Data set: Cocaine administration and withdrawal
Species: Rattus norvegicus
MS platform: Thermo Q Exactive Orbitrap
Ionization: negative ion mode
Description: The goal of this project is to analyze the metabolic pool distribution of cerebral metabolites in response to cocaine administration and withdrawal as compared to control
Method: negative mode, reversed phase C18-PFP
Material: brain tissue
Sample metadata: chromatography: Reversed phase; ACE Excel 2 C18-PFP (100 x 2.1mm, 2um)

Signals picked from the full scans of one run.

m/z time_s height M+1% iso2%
918.6 176 5.6e3 - -
898.1 176 5.0e4 47 29
270.1 176 2.9e4 - -
605.3 176 2.8e4 - -
539.2 176 1.9e4 - -
732.1 176 1.7e4 - -
202.1 176 1.5e4 - -
293.2 176 1.3e4 29 28
272.1 176 9.5e3 31 -
967.2 176 9.1e3 65 -
756.1 176 8.5e3 - -
782.1 176 8.2e3 - -
897.2 176 7.2e3 - -
805.3 176 6.4e3 74 -
758.0 176 5.8e3 - -
991.2 177 4.7e4 42 22
628.2 177 1.4e4 58 -
391.5 177 9.8e3 - -
654.0 177 8.4e3 - -
733.9 177 7.4e3 - -
990.7 177 1.7e4 - -
747.2 177 1.4e4 51 28
754.0 177 9.4e3 - -
988.9 177 6.7e3 - -
884.6 177 6.1e3 - -
743.1 178 4.4e4 44 -
745.2 178 3.8e4 40 -
888.6 178 1.9e4 - -
661.2 178 7.3e3 - -
755.2 178 9.3e3 - -
765.2 178 7.5e3 - -
384.1 178 7.0e3 - -
766.1 178 6.4e3 - -
382.0 179 2.0e4 - -
601.9 179 1.4e4 37 -
767.0 179 8.5e3 61 -
910.8 179 8.3e3 67 -
604.0 179 7.3e3 - -
769.1 179 7.0e3 - -
423.0 179 6.8e3 - -
559.4 179 6.0e3 - -
458.1 179 9.6e3 - -
764.4 179 7.9e3 - -
667.0 179 7.8e3 - -
777.2 179 6.5e3 - -
642.4 180 1.5e4 30 15
705.0 180 1.1e4 - -
758.1 180 1.1e4 - -
504.2 180 6.6e3 - -
737.9 180 2.3e4 38 -
759.3 180 1.1e4 75 -
773.0 181 3.9e4 32 -
287.0 181 2.0e4 22 -
775.2 181 1.8e4 40 -
241.1 181 1.5e4 - -
271.1 181 1.3e4 - -
770.4 181 1.3e4 49 -
904.0 181 9.8e3 - -
848.8 181 9.4e3 - -
242.1 181 7.5e3 - -
411.2 181 6.1e3 - -
528.3 181 3.7e4 28 -
377.2 181 2.6e4 24 -
726.1 181 1.7e4 44 -
847.8 181 9.6e3 - -
574.0 181 6.4e3 - -
473.2 181 6.3e3 - -
350.2 182 1.9e4 20 -
471.3 182 1.6e4 - -
397.1 182 1.5e4 - -
465.2 182 1.4e4 - -
338.3 182 9.5e3 33 -
472.2 182 9.3e3 - -
795.2 182 8.0e3 - -
846.8 182 7.0e3 - -
253.2 182 1.6e4 - -
991.6 183 5.6e3 - -
507.3 184 7.6e3 - -
880.1 184 4.1e4 44 -
373.0 184 2.3e4 21 -
241.1 184 1.5e4 - -
891.3 184 1.0e4 - -
314.2 184 7.9e3 - -
982.6 184 6.8e3 - -
981.4 184 6.5e3 - -
395.0 184 6.5e3 40 -
283.1 185 3.2e4 17 22
880.7 185 2.7e4 - -
969.9 185 2.0e4 - -
932.8 185 7.1e3 - -
531.0 185 1.2e4 - -
442.2 185 7.5e3 - -
980.9 185 6.4e3 - -
603.4 185 6.1e3 - -
556.3 185 5.7e3 - -
224.2 186 7.8e3 - -
992.0 186 5.6e3 - -
293.1 186 5.4e4 21 13
472.3 187 7.4e3 - -
803.6 188 1.2e4 48 23
